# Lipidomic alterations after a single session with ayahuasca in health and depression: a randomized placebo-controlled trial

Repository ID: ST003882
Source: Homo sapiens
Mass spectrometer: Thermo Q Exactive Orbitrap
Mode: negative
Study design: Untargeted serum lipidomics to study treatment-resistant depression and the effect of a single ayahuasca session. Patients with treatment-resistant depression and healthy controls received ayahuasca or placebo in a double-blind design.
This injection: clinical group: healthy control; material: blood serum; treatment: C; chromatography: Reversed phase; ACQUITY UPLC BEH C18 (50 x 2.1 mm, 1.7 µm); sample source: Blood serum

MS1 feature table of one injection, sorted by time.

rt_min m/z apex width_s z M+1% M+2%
5.46 413.221 6.9e4 13 - - -
5.46 403.197 6.8e4 28 - - -
5.46 113.024 6.2e4 13 - - -
5.46 157.994 6.2e4 30 - - -
5.47 382.013 1.2e5 29 - - -
5.47 265.148 1.2e5 10 - - -
5.47 226.145 1.1e5 15 - - -
5.47 211.931 8.1e4 23 - - -
5.49 538.998 1.6e5 92 - - -
5.49 173.045 9.9e4 40 - - -
5.49 161.045 8.8e4 166 - - -
5.49 155.108 8.5e4 199 - - -
5.49 457.998 8.5e4 10 - - -
5.49 183.033 7.7e4 15 - - -
5.49 469.311 6.2e4 7 - - -
5.50 167.071 7.3e4 19 - - -
5.50 291.008 6.8e4 18 - - -
5.50 391.316 6.2e4 10 - - -
5.50 534.820 6.2e4 7 - - -
5.50 315.181 6.1e4 13 - - -
5.51 233.978 8.5e4 67 - - -
5.51 344.999 7.1e4 24 - - -
5.51 654.808 6.3e4 4 - - -
5.52 318.037 9.2e4 38 - - -
5.52 255.124 7.6e4 8 - - -
5.53 217.086 1.1e5 8 - - -
5.53 237.950 8.7e4 46 - - -
5.53 129.019 7.8e4 61 - - -
5.55 267.233 1.2e5 97 - - -
5.55 299.150 9.0e4 70 - - -
5.55 131.061 8.9e4 41 - - -
5.55 313.165 8.3e4 14 - - -
5.56 381.337 9.0e4 81 - - -
5.56 183.005 8.0e4 30 - - -
5.56 512.838 7.6e4 16 - - -
5.56 157.036 6.8e4 15 - - -
5.57 347.878 6.3e4 10 - - -
5.58 140.972 1.2e5 44 - - -
5.58 341.196 7.1e4 7 - - -
5.58 253.144 6.3e4 10 - - -
5.58 332.884 6.2e4 7 - - -
5.60 154.015 6.8e4 7 - - -
5.60 333.155 6.3e4 13 - - -
5.61 423.384 7.8e4 23 - - -
5.61 136.017 6.3e4 7 - - -
5.62 579.350 2.3e5 9 - - -
5.62 475.255 6.7e4 4 - - -
5.63 146.972 1.2e5 9 - - -
5.64 257.240 1.0e5 42 - - -
5.64 142.910 7.3e4 19 - - -
5.66 139.023 7.4e4 13 - - -
5.67 141.012 2.5e5 24 - - -
5.67 213.114 6.1e4 18 - - -
5.68 332.884 6.0e4 10 - - -
5.69 140.973 1.2e5 22 - - -
5.69 141.063 1.0e5 5 - - -
5.69 259.155 7.3e4 59 - - -
5.69 389.182 7.1e4 10 - - -
5.69 391.316 6.5e4 3 - - -
5.69 418.913 6.0e4 10 - - -
5.72 415.307 1.0e5 10 - - -
5.72 479.322 6.0e4 6 - - -
5.73 494.341 9.1e4 41 - - -
5.73 116.080 7.4e4 58 - - -
5.73 249.150 7.4e4 24 - - -
5.73 217.020 6.3e4 5 - - -
5.74 141.061 1.3e5 84 - - -
5.74 788.544 8.0e4 13 - - -
5.74 122.025 7.5e4 24 - - -
5.74 299.186 7.1e4 6 - - -
5.76 465.342 1.3e5 4 - - -
5.76 168.030 1.3e5 45 - - -
5.76 365.889 1.1e5 52 - - -
5.76 251.148 8.4e4 137 - - -
5.76 230.028 7.8e4 41 - - -
5.76 387.203 6.8e4 17 - - -
5.76 231.087 6.5e4 14 - - -
5.77 508.813 6.3e4 7 - - -
5.78 283.192 8.0e4 16 - - -
5.78 255.124 8.0e4 15 - - -
5.78 428.915 7.3e4 26 - - -
5.78 197.118 6.3e4 11 - - -
5.79 172.106 7.5e4 23 - - -
5.79 435.861 6.0e4 15 - - -
5.80 141.012 2.4e5 18 - - -
5.80 112.002 1.0e5 24 - - -
5.80 211.931 6.6e4 19 - - -
5.80 183.033 6.2e4 9 - - -
5.82 141.063 8.9e4 10 - - -
5.82 183.005 7.9e4 30 - - -
5.83 223.798 7.2e4 35 - - -
5.83 245.103 6.5e4 13 - - -
5.83 356.977 6.0e4 21 - - -
5.84 365.267 4.1e5 7 1 20 -
5.84 327.254 7.0e4 13 - - -
5.84 188.972 6.9e4 4 - - -
5.84 333.156 6.2e4 5 - - -
5.84 512.839 6.0e4 10 - - -
5.85 217.090 9.5e4 10 - - -
5.85 361.187 6.7e4 20 - - -
5.85 331.176 6.5e4 18 - - -
5.85 113.024 6.3e4 21 - - -
5.87 483.263 8.5e4 78 - - -
5.87 406.936 6.9e4 7 - - -
5.88 146.959 1.1e5 5 - - -
5.88 253.144 7.1e4 25 - - -
5.88 375.202 6.6e4 18 - - -
5.88 316.924 6.0e4 10 - - -
5.89 336.952 8.5e4 41 - - -
5.89 457.998 7.7e4 38 - - -
5.89 129.019 6.9e4 16 - - -
5.90 141.012 2.2e5 21 - - -
5.90 423.384 7.5e4 32 - - -
5.92 286.951 7.0e4 7 - - -
5.92 139.023 6.9e4 47 - - -
5.93 146.972 1.1e5 10 - - -
5.93 344.999 9.8e4 58 - - -
5.93 387.202 6.2e4 5 - - -
5.94 136.863 7.9e4 11 - - -
5.94 157.994 7.1e4 11 - - -
5.95 216.916 1.2e5 24 - - -
5.95 125.900 1.0e5 44 - - -
5.95 572.804 7.2e4 27 - - -
5.96 490.873 7.0e4 8 - - -
5.96 301.129 6.6e4 24 - - -
5.96 403.197 6.0e4 7 - - -
5.98 372.866 8.9e4 13 - - -
5.98 301.078 7.1e4 19 - - -
5.98 154.015 6.5e4 20 - - -
5.98 213.077 6.1e4 9 - - -
5.99 415.307 1.2e5 10 - - -
5.99 213.016 7.7e4 10 - - -
5.99 286.951 7.1e4 14 - - -
5.99 184.098 6.3e4 5 - - -
6.00 216.986 7.2e4 28 - - -
6.00 492.247 6.5e4 14 - - -
6.00 306.026 6.3e4 16 - - -
6.01 153.092 7.3e4 16 - - -
6.03 298.247 6.6e4 44 - - -
6.04 141.012 2.3e5 14 - - -
6.04 136.863 1.1e5 7 - - -
6.04 369.301 9.6e4 18 - - -
6.04 189.007 8.8e4 21 - - -
6.04 275.026 7.4e4 66 - - -
6.04 467.334 6.4e4 5 - - -
6.04 122.025 6.2e4 10 - - -
6.04 293.946 6.0e4 4 - - -
6.05 424.856 8.5e4 14 - - -
6.05 300.263 7.0e4 25 - - -
6.05 301.166 6.8e4 40 - - -
6.06 343.176 7.0e4 40 - - -
6.06 146.918 6.2e4 114 - - -
6.08 614.984 9.7e4 106 - - -
6.09 465.342 1.3e5 7 - - -
6.09 309.280 9.3e4 5 - - -
6.09 127.997 7.9e4 5 - - -
6.09 223.028 7.4e4 7 - - -
6.10 188.898 1.5e5 98 - - -
6.10 140.973 1.1e5 17 - - -
6.10 217.090 9.6e4 5 - - -
6.10 141.063 8.5e4 5 - - -
6.10 123.056 6.7e4 21 - - -
6.10 472.917 6.7e4 32 - - -
6.10 469.311 6.0e4 10 - - -
6.11 480.309 1.2e5 6 - - -
6.11 364.928 9.4e4 51 - - -
6.11 225.113 8.5e4 50 - - -
6.11 418.912 7.7e4 5 - - -
6.13 216.989 1.5e5 164 - - -
6.13 229.044 8.5e4 88 - - -
6.13 619.300 6.7e4 10 - - -
6.13 316.925 6.4e4 9 - - -
6.13 215.165 6.4e4 12 - - -
6.13 419.229 6.0e4 7 - - -
6.13 412.874 6.0e4 17 - - -
6.14 467.286 1.8e5 95 - - -
6.14 188.972 6.1e4 33 - - -
6.14 189.007 6.1e4 4 - - -
6.15 141.011 2.3e5 16 - - -
6.15 814.560 1.2e5 24 - - -
6.15 319.034 6.1e4 18 - - -
6.16 140.913 1.0e5 82 - - -
6.16 154.015 6.8e4 12 - - -
6.16 391.316 6.6e4 10 - - -
6.17 408.870 1.1e5 5 - - -
6.19 197.963 1.5e5 49 - - -
6.19 508.357 8.2e4 30 - - -
6.19 391.305 6.6e4 8 - - -
6.19 218.963 6.6e4 42 - - -
6.20 434.932 1.2e5 15 - - -
6.20 146.960 1.1e5 5 - - -
6.20 140.973 9.6e4 4 - - -
6.20 216.986 8.7e4 10 - - -
6.20 303.145 6.8e4 24 - - -
6.20 305.160 6.6e4 9 - - -
6.21 269.013 1.1e5 53 - - -
6.21 490.873 9.4e4 18 - - -
6.21 604.362 7.8e4 8 - - -
6.21 255.961 7.3e4 12 - - -
6.21 127.077 6.5e4 7 - - -
6.22 249.150 7.0e4 21 - - -
6.22 167.071 6.0e4 7 - - -
6.24 217.087 1.4e5 22 - - -
6.24 492.246 8.5e4 19 - - -
6.25 171.066 7.2e4 27 - - -
6.25 347.878 7.1e4 26 - - -
6.25 245.103 6.6e4 41 - - -
6.26 300.263 8.0e4 13 - - -
6.26 522.239 7.1e4 26 - - -
6.27 141.011 2.2e5 11 - - -
6.27 591.279 6.4e4 10 - - -
6.27 192.139 6.0e4 12 - - -
6.29 838.561 2.2e5 49 - - -
6.29 229.108 6.5e4 75 - - -
6.30 146.961 9.1e4 7 - - -
6.31 165.041 7.6e4 62 - - -
6.31 163.076 6.3e4 10 - - -
6.31 113.025 6.3e4 6 - - -
6.32 216.916 1.1e5 19 - - -
6.32 415.234 8.6e4 36 - - -
6.32 136.017 7.0e4 16 - - -
6.32 313.239 6.8e4 13 - - -
6.33 403.306 1.7e5 6 - - -
6.33 361.012 8.8e4 51 - - -
6.35 554.346 3.2e5 10 1 34 -
6.35 227.092 8.6e4 6 - - -
6.35 173.045 7.4e4 73 - - -
6.35 122.025 6.0e4 8 - - -
6.36 157.051 8.4e4 23 - - -
6.36 149.009 8.3e4 16 - - -
6.36 356.977 8.0e4 20 - - -
6.36 157.994 6.2e4 15 - - -
6.37 209.969 3.9e5 121 - - -
6.38 127.076 6.8e4 11 - - -
6.41 141.012 2.4e5 14 - - -
6.41 146.960 1.0e5 7 - - -
6.41 169.017 8.0e4 11 - - -
6.41 305.160 6.0e4 13 - - -
6.42 130.992 1.4e5 81 - - -
6.42 237.950 8.2e4 14 - - -
6.42 283.192 8.1e4 71 - - -
6.42 127.996 7.6e4 60 - - -
6.42 539.345 7.3e4 8 - - -
6.45 465.273 1.3e5 7 - - -
6.45 223.798 7.0e4 14 - - -
6.46 389.182 7.6e4 40 - - -
6.46 216.985 6.7e4 13 - - -
6.46 572.805 6.5e4 17 - - -
6.46 291.008 6.3e4 13 - - -
6.46 290.906 6.1e4 16 - - -
6.46 234.929 6.0e4 41 - - -
6.47 839.563 1.5e5 54 - - -
6.47 393.905 1.1e5 129 - - -
6.47 125.900 1.0e5 11 - - -
6.47 122.033 8.9e4 225 - - -
6.47 229.144 7.6e4 63 - - -
6.47 424.856 7.5e4 53 - - -
6.47 403.197 6.4e4 10 - - -
6.47 123.056 6.3e4 20 - - -
6.48 216.919 1.3e5 22 - - -
6.48 140.973 1.0e5 12 - - -
6.48 111.020 7.9e4 81 - - -
6.48 230.028 7.4e4 4 - - -
6.48 371.171 6.7e4 4 - - -
6.50 217.090 1.1e5 17 - - -
6.50 141.063 1.0e5 11 - - -
6.50 391.316 8.5e4 13 - - -
6.50 215.165 6.0e4 19 - - -
6.51 375.202 6.6e4 15 - - -
6.51 333.156 6.6e4 7 - - -
6.52 435.861 6.3e4 4 - - -
6.52 206.980 6.2e4 36 - - -
6.52 157.036 6.1e4 19 - - -
6.52 591.280 6.0e4 5 - - -
6.54 378.985 8.8e4 94 - - -
6.54 369.301 7.5e4 61 - - -
6.56 298.247 7.1e4 15 - - -
6.56 327.254 6.9e4 18 - - -
6.56 299.186 6.3e4 14 - - -
6.57 190.895 1.1e5 36 - - -
6.58 490.873 7.8e4 11 - - -
6.58 131.061 7.3e4 41 - - -
6.58 301.166 7.3e4 21 - - -
6.58 183.005 6.7e4 23 - - -
6.58 147.970 6.5e4 7 - - -
6.58 361.187 6.4e4 16 - - -
6.58 218.963 6.3e4 19 - - -
6.58 128.005 6.0e4 9 - - -
6.59 117.056 9.1e4 74 - - -
6.59 142.910 7.6e4 42 - - -
6.59 356.977 7.5e4 8 - - -
6.59 183.033 6.5e4 22 - - -
6.59 550.840 6.3e4 23 - - -
6.59 403.234 6.0e4 4 - - -
6.61 287.045 6.4e4 25 - - -
6.61 165.056 6.1e4 10 - - -
6.62 457.998 8.0e4 27 - - -
6.63 146.960 1.0e5 14 - - -
6.63 141.092 9.9e4 184 - - -
6.63 149.061 9.5e4 82 - - -
6.63 433.955 9.3e4 75 - - -
6.64 508.357 6.6e4 10 - - -
6.66 167.071 5.9e4 10 - - -
6.67 136.863 1.0e5 41 - - -
6.67 182.989 8.2e4 13 - - -
6.67 197.118 7.0e4 13 - - -
6.67 286.951 7.0e4 7 - - -
6.67 428.915 6.7e4 11 - - -
6.67 311.295 6.7e4 16 - - -
6.67 534.821 6.7e4 5 - - -
6.68 216.917 1.3e5 16 - - -
6.68 127.076 6.2e4 13 - - -
6.68 375.202 6.1e4 6 - - -
6.69 146.961 1.0e5 8 - - -
6.69 316.925 6.5e4 7 - - -
6.71 233.979 7.3e4 15 - - -
6.71 154.015 7.3e4 10 - - -
6.71 301.166 7.1e4 3 - - -
6.71 172.106 6.6e4 21 - - -
6.71 116.080 6.5e4 36 - - -
6.71 141.026 6.0e4 30 - - -
6.72 219.977 1.9e5 81 - - -
6.72 418.913 6.4e4 24 - - -
6.72 225.150 6.4e4 24 - - -
6.73 451.875 6.2e4 9 - - -
6.74 219.999 1.0e5 11 - - -
6.74 347.171 6.4e4 7 - - -
6.75 259.119 7.0e4 19 - - -
6.75 142.910 6.7e4 10 - - -
6.75 136.017 6.7e4 14 - - -
6.75 226.145 6.1e4 10 - - -
6.77 357.192 8.9e4 44 - - -
6.77 251.148 8.0e4 36 - - -
6.77 376.891 6.8e4 7 - - -
6.77 391.306 6.7e4 5 - - -
6.77 217.022 6.3e4 9 - - -
6.78 227.129 1.0e5 99 - - -
6.79 619.300 7.9e4 31 - - -
6.79 255.124 7.6e4 33 - - -
6.79 123.056 7.2e4 13 - - -
6.79 435.861 7.2e4 11 - - -
6.79 814.560 6.6e4 9 - - -
6.80 270.252 1.1e5 30 - - -
6.80 259.155 8.2e4 52 - - -
6.80 463.292 7.9e4 5 - - -
6.80 508.357 6.9e4 4 - - -
6.80 387.203 6.8e4 46 - - -
6.80 403.197 6.7e4 10 - - -
6.80 231.087 6.3e4 4 - - -
6.80 245.103 6.0e4 5 - - -
6.82 237.950 8.4e4 21 - - -
6.82 572.804 7.7e4 9 - - -
6.82 169.017 7.4e4 32 - - -
6.82 332.884 6.9e4 12 - - -
6.82 299.186 6.3e4 5 - - -
6.83 243.160 9.4e4 185 - - -
6.83 591.280 7.6e4 16 - - -
6.83 286.951 6.1e4 10 - - -
6.84 352.949 6.4e4 20 - - -
6.85 289.909 1.3e5 44 - - -
6.85 139.076 7.2e4 36 - - -
6.87 327.254 9.2e4 16 - - -
6.87 194.928 8.3e4 44 - - -
6.87 378.985 6.4e4 14 - - -
6.88 139.023 8.2e4 38 - - -
6.88 319.034 7.2e4 13 - - -
6.89 347.878 8.8e4 76 - - -
6.89 433.955 8.3e4 13 - - -
6.89 171.066 8.2e4 57 - - -
6.90 169.123 7.4e4 6 - - -
6.90 234.929 6.6e4 21 - - -
6.91 146.972 1.0e5 10 - - -
6.91 285.207 8.6e4 31 - - -
6.91 431.228 7.3e4 45 - - -
6.91 316.925 6.6e4 7 - - -
6.91 294.179 6.4e4 5 - - -
6.93 140.973 1.1e5 7 - - -
6.93 442.867 9.8e4 19 - - -
6.93 257.240 7.3e4 38 - - -
6.93 113.024 6.5e4 15 - - -
6.93 412.874 6.2e4 39 - - -
6.94 165.041 9.3e4 31 - - -
6.94 300.263 8.5e4 38 - - -
6.94 253.144 8.1e4 36 - - -
6.95 305.161 7.4e4 16 - - -
6.95 274.962 7.4e4 21 - - -
6.95 224.023 6.9e4 30 - - -
6.95 406.936 6.9e4 24 - - -
6.95 364.928 6.8e4 42 - - -
6.95 391.316 6.3e4 8 - - -
6.95 163.076 6.1e4 7 - - -
6.96 223.798 7.5e4 49 - - -
6.96 217.021 7.2e4 7 - - -
6.96 303.145 6.4e4 6 - - -
6.98 415.234 7.3e4 37 - - -
6.99 530.301 6.1e4 4 - - -
6.99 189.007 6.0e4 5 - - -
7.00 465.273 1.4e5 27 - - -
7.00 513.303 7.3e4 15 - - -
7.00 480.309 6.9e4 7 - - -
